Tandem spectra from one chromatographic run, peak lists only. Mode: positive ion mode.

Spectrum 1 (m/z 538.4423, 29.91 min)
peak	m/z (Th)	I
1	270.219	1
2	298.273	13
3	299.273	2
4	304.259	1
5	397.351	5
6	520.420	100
7	521.409	26
8	522.028	1

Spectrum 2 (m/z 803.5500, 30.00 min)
peak	m/z (Th)	I
1	183.978	27
2	219.109	100
3	220.102	82
4	221.091	21
5	603.564	12
6	604.529	89
7	618.557	27
8	730.385	16
9	785.638	74
10	786.516	58

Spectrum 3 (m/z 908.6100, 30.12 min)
peak	m/z (Th)	I
1	283.074	18
2	286.995	6
3	626.617	10
4	647.667	12
5	648.599	100
6	650.523	15
7	873.510	10
8	879.617	6
9	890.640	37
10	891.623	8

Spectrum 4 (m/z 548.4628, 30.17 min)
peak	m/z (Th)	I
1	219.136	8
2	220.106	5
3	270.254	41
4	271.258	36
5	305.177	4
6	306.187	4
7	437.234	9
8	493.278	100
9	493.911	5
10	531.460	5

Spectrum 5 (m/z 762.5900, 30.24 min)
peak	m/z (Th)	I
1	184.015	32
2	184.998	5
3	185.997	2
4	405.309	2
5	563.566	4
6	577.545	100
7	605.585	2
8	621.505	4
9	744.601	96
10	745.275	5

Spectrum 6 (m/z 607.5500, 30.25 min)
peak	m/z (Th)	I
1	265.182	16
2	266.196	17
3	267.206	12
4	268.204	6
5	298.251	100
6	337.161	6
7	551.328	27
8	589.471	13
9	590.488	29
10	607.557	79

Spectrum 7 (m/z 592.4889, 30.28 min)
peak	m/z (Th)	I
1	265.173	4
2	298.280	100
3	299.264	7
4	316.323	2
5	321.178	17
6	322.163	1
7	382.227	2
8	536.423	2
9	574.495	39
10	575.474	9

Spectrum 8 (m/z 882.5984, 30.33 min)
peak	m/z (Th)	I
1	184.012	15
2	283.003	23
3	621.635	9
4	622.505	100
5	623.605	23
6	683.631	10
7	697.734	12
8	795.575	41
9	864.497	55
10	865.529	13

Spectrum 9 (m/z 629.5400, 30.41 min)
peak	m/z (Th)	I
1	267.226	5
2	271.197	9
3	289.219	7
4	341.285	100
5	342.273	39
6	343.281	20
7	345.257	22
8	555.526	4
9	573.405	4
10	611.517	4

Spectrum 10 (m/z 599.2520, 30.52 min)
peak	m/z (Th)	I
1	203.123	2
2	225.153	28
3	269.147	4
4	313.241	47
5	339.930	15
6	525.268	1
7	542.332	1
8	543.391	7
9	580.737	4
10	582.122	100

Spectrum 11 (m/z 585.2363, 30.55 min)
peak	m/z (Th)	I
1	211.154	24
2	269.186	3
3	297.122	11
4	298.238	9
5	339.967	18
6	528.362	4
7	529.355	24
8	566.515	13
9	567.621	42
10	568.249	100

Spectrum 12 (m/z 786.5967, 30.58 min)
peak	m/z (Th)	I
1	183.996	100
2	184.854	2
3	522.357	4
4	601.531	29
5	632.607	3
6	645.516	11
7	727.545	2
8	768.569	41
9	769.525	4
10	786.605	6

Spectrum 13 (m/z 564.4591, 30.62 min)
peak	m/z (Th)	I
1	221.070	2
2	254.268	8
3	265.116	11
4	270.268	100
5	321.176	3
6	458.262	2
7	508.423	50
8	528.353	13
9	546.472	22
10	547.394	2

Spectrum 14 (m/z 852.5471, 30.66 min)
peak	m/z (Th)	I
1	183.989	68
2	552.483	4
3	577.481	3
4	578.519	5
5	579.543	3
6	652.650	5
7	653.554	100
8	667.568	8
9	833.604	4
10	834.599	23

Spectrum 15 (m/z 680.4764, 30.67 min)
peak	m/z (Th)	I
1	184.019	100
2	294.195	6
3	342.003	4
4	568.375	7
5	596.424	13
6	607.420	20
7	623.437	8
8	624.430	58
9	662.527	33
10	663.518	17

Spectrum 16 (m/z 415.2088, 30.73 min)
peak	m/z (Th)	I
1	119.078	100
2	127.005	7
3	133.051	5
4	171.118	21
5	270.274	34
6	271.280	9
7	277.086	7
8	295.107	27
9	298.308	11
10	397.316	9

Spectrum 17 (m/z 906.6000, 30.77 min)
peak	m/z (Th)	I
1	184.029	15
2	282.869	39
3	645.592	22
4	646.571	90
5	721.579	23
6	730.709	17
7	846.640	25
8	870.600	32
9	888.674	100
10	889.637	41

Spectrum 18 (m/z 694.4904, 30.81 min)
peak	m/z (Th)	I
1	183.973	19
2	319.310	4
3	337.239	13
4	514.433	5
5	553.476	3
6	607.397	100
7	637.653	4
8	638.474	21
9	676.533	21
10	677.556	4

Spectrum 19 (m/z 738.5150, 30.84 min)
peak	m/z (Th)	I
1	132.137	31
2	155.009	2
3	184.072	100
4	185.076	14
5	186.076	5
6	211.035	2
7	218.101	11
8	364.258	2
9	375.251	2
10	738.505	2

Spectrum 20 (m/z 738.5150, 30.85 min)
peak	m/z (Th)	I
1	184.012	93
2	185.028	23
3	218.060	27
4	364.306	41
5	375.209	86
6	378.260	14
7	597.514	62
8	640.623	11
9	720.529	100
10	721.488	25

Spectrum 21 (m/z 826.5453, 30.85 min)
peak	m/z (Th)	I
1	95.085	3
2	102.054	3
3	115.075	2
4	132.137	18
5	184.072	100
6	185.075	4
7	222.012	6
8	341.302	12
9	605.545	2
10	627.530	7

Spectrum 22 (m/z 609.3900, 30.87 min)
peak	m/z (Th)	I
1	237.110	5
2	298.308	100
3	299.311	27
4	337.198	7
5	441.206	5
6	496.265	34
7	497.268	70
8	552.328	5
9	553.331	23
10	590.472	6

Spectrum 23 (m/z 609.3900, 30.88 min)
peak	m/z (Th)	I
1	298.283	18
2	299.286	5
3	496.282	4
4	497.294	8
5	552.382	26
6	553.337	100
7	554.004	4
8	576.495	2
9	590.498	4
10	591.490	4

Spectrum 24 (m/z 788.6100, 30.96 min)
peak	m/z (Th)	I
1	184.006	22
2	494.312	2
3	522.368	5
4	577.551	1
5	589.566	1
6	603.535	100
7	604.164	4
8	608.446	2
9	770.619	25
10	788.620	2

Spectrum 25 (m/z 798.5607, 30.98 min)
peak	m/z (Th)	I
1	183.991	12
2	459.224	8
3	460.230	7
4	496.328	5
5	599.503	7
6	613.538	15
7	711.452	2
8	739.477	2
9	780.573	100
10	781.563	3

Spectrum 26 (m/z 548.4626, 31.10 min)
peak	m/z (Th)	I
1	219.131	23
2	270.237	95
3	270.842	6
4	305.194	12
5	376.403	4
6	394.421	29
7	492.418	9
8	530.426	88
9	531.499	5
10	548.457	100

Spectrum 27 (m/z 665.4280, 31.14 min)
peak	m/z (Th)	I
1	443.257	5
2	499.334	3
3	553.309	3
4	591.380	11
5	609.384	53
6	647.443	100
7	648.555	2

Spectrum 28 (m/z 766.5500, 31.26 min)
peak	m/z (Th)	I
1	184.031	100
2	185.010	28
3	186.022	11
4	377.315	4
5	403.277	9
6	406.237	21
7	625.543	53
8	668.554	5
9	748.527	20
10	749.505	11

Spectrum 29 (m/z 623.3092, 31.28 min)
peak	m/z (Th)	I
1	183.995	2
2	249.202	2
3	267.199	37
4	321.976	18
5	356.991	6
6	511.283	10
7	567.325	100
8	568.250	1
9	604.672	2
10	606.208	73

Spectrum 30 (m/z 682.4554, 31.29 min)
peak	m/z (Th)	I
1	184.029	6
2	264.257	6
3	364.250	7
4	502.545	14
5	570.300	12
6	625.421	12
7	626.404	100
8	648.494	11
9	664.522	17
10	665.504	11

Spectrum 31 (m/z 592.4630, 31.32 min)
peak	m/z (Th)	I
1	184.031	7
2	265.204	7
3	298.265	100
4	299.291	6
5	321.180	24
6	480.266	5
7	515.375	5
8	536.320	17
9	574.489	58
10	575.506	12

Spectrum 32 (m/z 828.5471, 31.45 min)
peak	m/z (Th)	I
1	184.009	83
2	508.385	2
3	627.621	4
4	628.545	10
5	629.569	100
6	643.583	19
7	726.557	3
8	727.531	2
9	809.607	3
10	810.621	16

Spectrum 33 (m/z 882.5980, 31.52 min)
peak	m/z (Th)	I
1	184.063	14
2	282.958	26
3	600.546	15
4	621.571	16
5	622.571	100
6	623.615	13
7	779.475	13
8	795.531	33
9	864.712	62
10	865.714	16

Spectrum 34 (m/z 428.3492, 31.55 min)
peak	m/z (Th)	I
1	243.110	17
2	288.350	9
3	297.741	6
4	299.036	100
5	311.281	5
6	318.943	9
7	340.982	13
8	355.244	98
9	410.374	27
10	411.285	27

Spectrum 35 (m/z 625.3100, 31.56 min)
peak	m/z (Th)	I
1	267.232	33
2	268.238	15
3	269.226	17
4	323.972	14
5	339.295	61
6	341.276	21
7	568.381	31
8	569.346	79
9	607.628	27
10	608.301	100

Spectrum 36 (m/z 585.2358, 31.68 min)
peak	m/z (Th)	I
1	211.150	8
2	297.130	2
3	340.102	7
4	341.330	5
5	473.255	9
6	528.491	3
7	529.341	100
8	530.038	4
9	566.530	3
10	568.042	39

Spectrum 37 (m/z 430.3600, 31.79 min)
peak	m/z (Th)	I
1	299.335	20
2	300.177	39
3	301.098	56
4	311.259	94
5	320.883	22
6	355.405	20
7	356.247	57
8	357.138	100
9	412.350	44
10	413.210	47

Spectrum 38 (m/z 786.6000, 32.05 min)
peak	m/z (Th)	I
1	184.001	100
2	504.411	2
3	522.369	4
4	601.505	18
5	632.674	2
6	645.491	10
7	727.541	4
8	767.576	1
9	768.587	40
10	769.565	3

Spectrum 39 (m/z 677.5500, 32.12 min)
peak	m/z (Th)	I
1	184.030	100
2	185.028	33
3	186.030	13
4	603.430	1
5	617.549	2
6	621.471	3
7	659.552	17
8	660.532	3

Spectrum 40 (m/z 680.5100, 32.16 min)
peak	m/z (Th)	I
1	124.999	2
2	184.072	100
3	185.076	28
4	186.076	13
5	262.251	3

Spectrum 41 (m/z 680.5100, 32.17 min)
peak	m/z (Th)	I
1	184.045	100
2	185.021	30
3	186.016	12
4	262.189	2
5	470.407	1
6	500.492	3
7	518.519	1
8	568.310	1
9	624.401	10
10	662.584	3

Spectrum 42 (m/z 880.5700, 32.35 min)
peak	m/z (Th)	I
1	184.003	100
2	185.019	27
3	186.127	8
4	621.635	5
5	681.592	21
6	695.782	6
7	793.580	14
8	821.633	5
9	862.591	39
10	863.828	9

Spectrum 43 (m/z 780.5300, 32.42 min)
peak	m/z (Th)	I
1	184.018	100
2	185.026	21
3	186.004	7
4	529.438	3
5	547.384	15
6	548.396	11
7	593.447	4
8	639.507	7
9	721.590	3
10	762.507	7

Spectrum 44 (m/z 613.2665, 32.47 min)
peak	m/z (Th)	I
1	239.179	42
2	327.290	1
3	339.983	15
4	557.352	1
5	594.201	1
6	596.157	100

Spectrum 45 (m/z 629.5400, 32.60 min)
peak	m/z (Th)	I
1	267.220	5
2	271.200	8
3	289.209	6
4	327.232	4
5	341.293	100
6	342.288	46
7	343.287	22
8	345.255	23
9	573.437	4
10	611.523	6

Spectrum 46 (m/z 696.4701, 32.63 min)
peak	m/z (Th)	I
1	420.195	5
2	476.291	7
3	516.461	12
4	534.586	5
5	633.458	4
6	640.379	17
7	648.509	8
8	678.571	9
9	679.438	100
10	680.049	4

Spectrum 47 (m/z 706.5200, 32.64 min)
peak	m/z (Th)	I
1	184.006	100
2	185.001	24
3	186.014	10
4	339.970	15
5	349.339	10
6	552.183	4
7	580.193	5
8	594.223	4
9	608.231	4
10	622.255	4

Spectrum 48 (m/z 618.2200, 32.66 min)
peak	m/z (Th)	I
1	279.240	16
2	280.162	27
3	341.261	100
4	342.268	25
5	561.268	19
6	562.367	94
7	583.434	15
8	599.535	53
9	600.450	69
10	601.246	69

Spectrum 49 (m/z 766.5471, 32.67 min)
peak	m/z (Th)	I
1	184.009	100
2	364.309	6
3	377.324	8
4	403.236	18
5	406.244	8
6	625.524	86
7	668.634	8
8	706.633	7
9	748.507	31
10	749.629	19

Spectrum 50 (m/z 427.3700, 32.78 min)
peak	m/z (Th)	I
1	110.999	2
2	129.007	6
3	185.093	45
4	203.041	14
5	269.164	47
6	287.172	8
7	297.140	27
8	315.220	100
9	371.218	2
10	409.329	3

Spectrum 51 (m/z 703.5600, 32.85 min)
peak	m/z (Th)	I
1	184.024	100
2	185.011	27
3	186.032	13
4	685.646	20

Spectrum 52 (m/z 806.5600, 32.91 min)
peak	m/z (Th)	I
1	183.988	100
2	184.979	20
3	186.008	6
4	605.550	8
5	606.592	14
6	607.580	54
7	621.552	9
8	665.547	4
9	788.547	17
10	789.544	3

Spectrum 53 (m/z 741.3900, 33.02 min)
peak	m/z (Th)	I
1	183.996	4
2	365.377	4
3	378.303	5
4	600.537	27
5	605.688	3
6	678.409	7
7	681.445	3
8	682.467	8
9	722.886	3
10	724.282	100

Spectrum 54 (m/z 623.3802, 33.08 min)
peak	m/z (Th)	I
1	95.085	2
2	149.095	3
3	322.012	3
4	363.169	8
5	399.133	10
6	417.215	2
7	455.194	74
8	511.257	100
9	567.319	39
10	623.381	4

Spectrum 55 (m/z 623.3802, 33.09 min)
peak	m/z (Th)	I
1	267.216	3
2	321.995	6
3	511.291	10
4	567.329	100
5	568.053	4
6	605.355	1
7	606.280	11

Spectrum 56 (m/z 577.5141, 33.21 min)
peak	m/z (Th)	I
1	239.191	11
2	247.203	4
3	265.221	21
4	321.258	6
5	465.243	8
6	503.575	5
7	521.331	100
8	522.030	4
9	559.411	3
10	577.521	67

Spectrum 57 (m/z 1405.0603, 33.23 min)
peak	m/z (Th)	I
1	701.559	68
2	702.557	5
3	704.479	80
4	705.320	3
5	715.630	3
6	718.591	7
7	807.719	1
8	884.685	2
9	887.581	100
10	1346.098	3

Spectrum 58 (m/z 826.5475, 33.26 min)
peak	m/z (Th)	I
1	95.085	3
2	102.054	4
3	132.137	5
4	146.980	5
5	184.072	100
6	222.012	15
7	341.302	18
8	605.544	4
9	627.529	13
10	643.464	12

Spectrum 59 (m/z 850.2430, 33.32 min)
peak	m/z (Th)	I
1	355.021	54
2	371.041	17
3	429.088	14
4	445.088	18
5	503.048	18
6	551.570	17
7	577.328	44
8	651.538	100
9	815.150	79
10	832.589	30

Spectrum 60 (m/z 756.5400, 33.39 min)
peak	m/z (Th)	I
1	184.017	100
2	185.006	28
3	186.020	10
4	255.179	7
5	615.527	4
6	697.562	2
7	738.567	2
8	756.540	1

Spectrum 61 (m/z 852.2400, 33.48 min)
peak	m/z (Th)	I
1	183.994	14
2	552.529	17
3	577.504	12
4	578.520	25
5	652.597	22
6	653.555	100
7	793.521	26
8	817.133	41
9	833.679	15
10	834.635	34

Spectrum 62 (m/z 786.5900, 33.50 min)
peak	m/z (Th)	I
1	184.045	100
2	184.893	4
3	522.381	2
4	601.572	23
5	632.661	2
6	645.544	17
7	727.642	3
8	768.625	31
9	769.614	2
10	786.590	4

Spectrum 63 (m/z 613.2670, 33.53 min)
peak	m/z (Th)	I
1	221.262	1
2	239.193	41
3	339.975	13
4	557.406	2
5	596.175	100

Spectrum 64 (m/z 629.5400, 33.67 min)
peak	m/z (Th)	I
1	267.200	6
2	271.195	10
3	289.187	8
4	341.277	100
5	342.283	41
6	343.272	27
7	345.253	24
8	555.521	5
9	573.479	5
10	611.579	5

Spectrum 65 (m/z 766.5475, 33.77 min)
peak	m/z (Th)	I
1	184.001	100
2	184.980	7
3	364.279	10
4	375.205	14
5	403.233	27
6	625.536	99
7	679.466	52
8	706.526	9
9	748.513	35
10	749.478	19

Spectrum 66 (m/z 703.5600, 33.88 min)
peak	m/z (Th)	I
1	184.009	100
2	185.029	27
3	186.062	9
4	364.187	2
5	685.587	14
6	686.334	1

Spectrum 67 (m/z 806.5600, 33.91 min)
peak	m/z (Th)	I
1	184.021	100
2	184.974	10
3	605.585	8
4	606.634	13
5	607.601	58
6	621.645	9
7	652.658	3
8	665.635	9
9	747.707	4
10	788.624	10

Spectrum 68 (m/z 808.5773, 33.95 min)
peak	m/z (Th)	I
1	184.006	78
2	482.359	28
3	537.480	6
4	621.489	7
5	623.498	10
6	649.450	12
7	650.436	23
8	667.571	6
9	749.511	6
10	790.571	100

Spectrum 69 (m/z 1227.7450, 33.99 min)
peak	m/z (Th)	I
1	753.614	22
2	844.648	43
3	862.638	20
4	900.717	23
5	1006.789	35
6	1024.776	40
7	1042.734	28
8	1098.772	25
9	1154.772	33
10	1209.786	100

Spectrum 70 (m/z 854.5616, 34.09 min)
peak	m/z (Th)	I
1	184.016	100
2	655.602	62
3	669.620	7
4	670.567	3
5	793.407	3
6	794.497	28
7	795.533	14
8	835.746	3
9	836.655	15
10	837.579	3

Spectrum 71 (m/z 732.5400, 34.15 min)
peak	m/z (Th)	I
1	184.020	100
2	185.008	26
3	186.023	11

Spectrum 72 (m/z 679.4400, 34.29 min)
peak	m/z (Th)	I
1	184.013	87
2	185.014	17
3	186.000	4
4	567.320	13
5	595.406	13
6	605.476	6
7	607.368	4
8	623.393	100
9	661.453	66
10	662.463	3

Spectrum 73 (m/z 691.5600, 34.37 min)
peak	m/z (Th)	I
1	184.027	100
2	185.005	34
3	185.996	13
4	550.506	2
5	635.410	2
6	673.590	19

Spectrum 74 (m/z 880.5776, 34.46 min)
peak	m/z (Th)	I
1	184.008	100
2	556.532	61
3	570.356	4
4	621.523	6
5	681.626	9
6	718.634	6
7	793.607	9
8	820.855	4
9	821.548	15
10	862.509	12

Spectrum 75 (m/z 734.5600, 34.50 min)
peak	m/z (Th)	I
1	184.014	100
2	184.991	6
3	186.016	4
4	480.332	9
5	496.343	3
6	549.583	5
7	593.493	13
8	691.447	5
9	716.557	12
10	734.563	3

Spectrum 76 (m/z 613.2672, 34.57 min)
peak	m/z (Th)	I
1	239.168	47
2	269.243	2
3	327.232	7
4	339.973	19
5	488.510	2
6	557.351	14
7	594.603	4
8	595.609	12
9	596.222	100
10	596.869	4

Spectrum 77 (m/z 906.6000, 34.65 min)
peak	m/z (Th)	I
1	606.678	19
2	607.785	15
3	645.579	14
4	646.523	100
5	818.709	17
6	847.554	30
7	863.847	17
8	888.716	84
9	889.782	29
10	897.951	19

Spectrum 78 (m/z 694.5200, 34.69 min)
peak	m/z (Th)	I
1	124.999	4
2	184.072	100
3	185.075	26
4	186.076	12

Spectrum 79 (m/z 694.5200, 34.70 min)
peak	m/z (Th)	I
1	184.014	100
2	184.997	32
3	186.013	15
4	336.177	7
5	337.281	9
6	359.228	3
7	553.559	2
8	570.411	5
9	638.382	11
10	676.521	4

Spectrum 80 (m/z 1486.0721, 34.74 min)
peak	m/z (Th)	I
1	705.621	5
2	730.536	90
3	744.670	11
4	756.578	100
5	770.635	16
6	780.668	4
7	781.598	4
8	782.677	5
9	939.614	5
10	1427.105	7

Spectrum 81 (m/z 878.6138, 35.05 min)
peak	m/z (Th)	I
1	536.519	15
2	577.553	10
3	578.635	5
4	579.532	15
5	605.663	13
6	695.531	22
7	819.545	100
8	820.513	8
9	860.634	56
10	861.745	6

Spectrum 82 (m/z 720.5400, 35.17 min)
peak	m/z (Th)	I
1	184.012	100
2	184.998	25
3	186.015	8
4	336.194	2
5	359.239	5
6	360.221	1
7	362.221	16
8	579.530	2
9	596.455	2
10	702.517	9

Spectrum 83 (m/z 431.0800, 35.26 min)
peak	m/z (Th)	I
1	311.341	1
2	320.993	2
3	341.004	17
4	342.007	18
5	342.998	100
6	343.908	2
7	358.965	1
8	360.124	1
9	360.996	5
10	413.256	2

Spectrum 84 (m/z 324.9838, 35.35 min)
peak	m/z (Th)	I
1	251.266	15
2	268.205	16
3	269.092	100
4	279.289	17
5	281.180	26
6	283.151	16
7	289.308	21
8	293.304	15
9	306.281	26
10	307.177	83

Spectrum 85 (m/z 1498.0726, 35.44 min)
peak	m/z (Th)	I
1	692.560	4
2	718.558	80
3	732.569	12
4	780.566	100
5	781.659	2
6	794.682	13
7	806.663	6
8	901.682	4
9	963.666	4
10	1439.151	7

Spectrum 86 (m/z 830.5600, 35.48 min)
peak	m/z (Th)	I
1	184.004	100
2	631.592	19
3	645.606	16
4	646.614	5
5	647.518	5
6	668.737	5
7	769.555	3
8	770.501	33
9	771.515	25
10	812.681	7

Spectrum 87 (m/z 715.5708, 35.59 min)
peak	m/z (Th)	I
1	184.025	81
2	185.009	1
3	573.538	7
4	574.509	100
5	575.171	4
6	656.469	5
7	697.589	12

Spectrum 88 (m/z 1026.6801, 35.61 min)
peak	m/z (Th)	I
1	522.532	15
2	540.610	20
3	702.703	8
4	841.012	6
5	841.812	6
6	846.942	7
7	864.183	10
8	864.828	17
9	1008.715	100
10	1018.430	5

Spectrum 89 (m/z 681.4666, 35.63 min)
peak	m/z (Th)	I
1	259.072	6
2	393.346	7
3	501.501	5
4	543.379	32
5	545.381	20
6	557.461	18
7	561.393	62
8	607.500	6
9	625.399	32
10	663.468	100

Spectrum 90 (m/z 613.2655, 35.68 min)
peak	m/z (Th)	I
1	239.177	42
2	269.252	2
3	327.277	10
4	339.954	15
5	501.293	4
6	556.475	3
7	557.354	42
8	594.765	4
9	596.140	100
10	596.773	3

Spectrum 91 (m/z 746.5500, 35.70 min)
peak	m/z (Th)	I
1	184.003	100
2	184.983	18
3	186.011	7
4	359.226	7
5	386.216	8
6	388.254	26
7	408.328	3
8	605.518	11
9	622.579	3
10	728.508	8

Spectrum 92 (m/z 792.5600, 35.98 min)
peak	m/z (Th)	I
1	183.989	27
2	185.075	2
3	401.274	2
4	605.548	12
5	606.562	18
6	607.554	100
7	608.472	2
8	651.535	16
9	733.427	3
10	774.599	9

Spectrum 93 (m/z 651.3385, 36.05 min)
peak	m/z (Th)	I
1	184.013	2
2	277.228	8
3	295.232	77
4	321.959	36
5	341.284	4
6	356.970	3
7	594.647	2
8	595.461	12
9	634.224	100
10	634.905	3

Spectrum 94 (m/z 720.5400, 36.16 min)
peak	m/z (Th)	I
1	184.036	100
2	185.032	27
3	186.026	11
4	238.206	3
5	336.220	65
6	362.247	6
7	364.266	5
8	385.280	32
9	579.489	3
10	702.527	17

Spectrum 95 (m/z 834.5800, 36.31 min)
peak	m/z (Th)	I
1	184.010	100
2	185.022	21
3	186.010	6
4	563.511	4
5	647.548	5
6	649.518	36
7	676.464	5
8	747.513	32
9	748.538	5
10	816.640	7

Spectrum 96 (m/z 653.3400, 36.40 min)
peak	m/z (Th)	I
1	295.253	40
2	296.251	15
3	297.355	17
4	321.959	11
5	323.045	7
6	324.008	17
7	341.285	15
8	597.369	27
9	634.794	10
10	636.223	100

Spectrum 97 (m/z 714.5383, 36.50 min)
peak	m/z (Th)	I
1	183.989	100
2	476.305	2
3	502.414	3
4	573.499	89
5	574.629	1
6	654.427	1
7	655.476	14
8	696.460	2
9	697.472	1

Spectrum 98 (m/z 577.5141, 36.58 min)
peak	m/z (Th)	I
1	135.034	3
2	237.153	4
3	239.195	16
4	247.205	8
5	265.220	30
6	321.253	10
7	503.479	8
8	521.331	12
9	559.498	5
10	577.521	100

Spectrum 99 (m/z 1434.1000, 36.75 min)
peak	m/z (Th)	I
1	690.612	3
2	703.593	54
3	704.600	53
4	718.682	4
5	730.548	62
6	731.553	73
7	744.572	9
8	745.572	7
9	913.633	77
10	914.614	100

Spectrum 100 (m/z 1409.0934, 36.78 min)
peak	m/z (Th)	I
1	703.579	70
2	704.621	12
3	705.648	11
4	706.565	73
5	717.696	3
6	720.585	9
7	886.703	3
8	887.673	6
9	888.685	10
10	889.621	100

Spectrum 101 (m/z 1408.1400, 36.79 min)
peak	m/z (Th)	I
1	686.596	3
2	703.570	61
3	704.586	100
4	705.595	54
5	717.647	3
6	718.620	6
7	719.551	2
8	886.644	33
9	887.655	66
10	888.664	59

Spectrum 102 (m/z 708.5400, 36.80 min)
peak	m/z (Th)	I
1	183.999	100
2	185.001	32
3	185.993	13
4	350.194	5
5	359.238	2
6	652.487	1
7	690.486	2

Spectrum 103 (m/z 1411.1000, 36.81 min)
peak	m/z (Th)	I
1	703.574	32
2	704.591	64
3	705.585	38
4	706.561	44
5	707.550	74
6	708.547	43
7	721.589	8
8	889.639	40
9	890.613	100
10	891.598	75

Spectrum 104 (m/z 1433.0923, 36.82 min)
peak	m/z (Th)	I
1	685.618	2
2	703.606	57
3	717.650	4
4	730.539	75
5	731.405	2
6	744.598	8
7	833.768	3
8	886.734	2
9	913.609	100
10	914.712	1

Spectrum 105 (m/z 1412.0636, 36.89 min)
peak	m/z (Th)	I
1	705.568	5
2	706.548	100
3	707.540	96
4	708.559	6
5	720.529	13
6	721.550	13
7	889.621	6
8	890.596	9
9	892.649	6
10	1354.081	6

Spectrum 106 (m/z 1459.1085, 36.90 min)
peak	m/z (Th)	I
1	685.622	2
2	703.590	53
3	717.583	4
4	756.581	77
5	770.666	7
6	859.670	2
7	880.583	2
8	939.619	100
9	940.734	2
10	1400.114	1

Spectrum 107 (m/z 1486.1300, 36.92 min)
peak	m/z (Th)	I
1	703.626	46
2	704.638	52
3	706.633	35
4	730.602	9
5	780.589	54
6	782.630	67
7	783.620	78
8	796.626	9
9	965.658	76
10	966.660	100

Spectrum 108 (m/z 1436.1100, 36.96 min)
peak	m/z (Th)	I
1	703.595	52
2	704.599	53
3	706.575	37
4	730.572	39
5	732.576	70
6	733.568	67
7	746.596	8
8	747.612	10
9	915.649	81
10	916.648	100

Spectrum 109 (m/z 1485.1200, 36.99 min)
peak	m/z (Th)	I
1	703.587	52
2	704.701	5
3	717.678	4
4	780.609	6
5	781.745	8
6	782.589	82
7	796.614	9
8	963.692	4
9	964.684	8
10	965.670	100

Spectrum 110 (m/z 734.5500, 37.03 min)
peak	m/z (Th)	I
1	183.991	100
2	184.988	25
3	185.995	11
4	339.929	1
5	359.220	2
6	376.218	5
7	377.383	1
8	716.435	2

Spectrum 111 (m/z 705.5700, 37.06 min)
peak	m/z (Th)	I
1	184.022	100
2	185.022	30
3	186.075	12
4	687.583	18

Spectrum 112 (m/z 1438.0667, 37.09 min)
peak	m/z (Th)	I
1	706.584	89
2	720.600	14
3	732.595	100
4	733.550	8
5	734.576	6
6	746.617	13
7	915.656	6
8	916.678	6
9	917.682	8
10	1379.085	6

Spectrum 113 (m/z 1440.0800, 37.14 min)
peak	m/z (Th)	I
1	706.566	58
2	707.586	92
3	708.593	52
4	720.566	9
5	721.596	12
6	732.602	56
7	733.608	100
8	734.577	71
9	747.618	12
10	1381.080	10

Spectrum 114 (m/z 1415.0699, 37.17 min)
peak	m/z (Th)	I
1	706.540	39
2	707.558	96
3	708.565	100
4	709.571	46
5	720.565	7
6	721.556	14
7	722.560	12
8	723.552	6
9	891.699	5
10	1356.035	8

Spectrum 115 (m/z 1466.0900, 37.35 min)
peak	m/z (Th)	I
1	732.555	62
2	733.555	100
3	734.560	65
4	746.652	9
5	747.570	13
6	748.591	9
7	760.637	6
8	916.753	6
9	917.645	4
10	1407.048	6

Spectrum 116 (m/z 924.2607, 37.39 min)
peak	m/z (Th)	I
1	281.149	9
2	341.037	9
3	355.093	20
4	371.141	14
5	429.205	22
6	487.413	9
7	577.120	9
8	593.431	15
9	888.377	9
10	889.331	100

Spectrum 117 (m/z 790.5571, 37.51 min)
peak	m/z (Th)	I
1	183.990	17
2	524.248	1
3	591.543	2
4	605.532	100
5	606.181	4
6	649.532	16
7	772.543	2

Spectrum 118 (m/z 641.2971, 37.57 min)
peak	m/z (Th)	I
1	249.205	3
2	267.213	65
3	339.987	21
4	420.306	1
5	528.278	2
6	583.373	3
7	584.329	18
8	585.357	9
9	622.664	2
10	624.231	100

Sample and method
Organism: Homo sapiens
Mass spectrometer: LTQ Orbitrap Velos
Preparation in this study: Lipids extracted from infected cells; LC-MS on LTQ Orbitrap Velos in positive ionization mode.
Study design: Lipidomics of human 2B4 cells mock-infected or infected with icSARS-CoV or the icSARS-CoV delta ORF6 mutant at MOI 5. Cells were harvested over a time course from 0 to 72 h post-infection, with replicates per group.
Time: 0 h post-infection
Material: cells
Dose: MOI 5
Method: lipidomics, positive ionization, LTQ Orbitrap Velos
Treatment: mock infection
Strain: 2B4
Project: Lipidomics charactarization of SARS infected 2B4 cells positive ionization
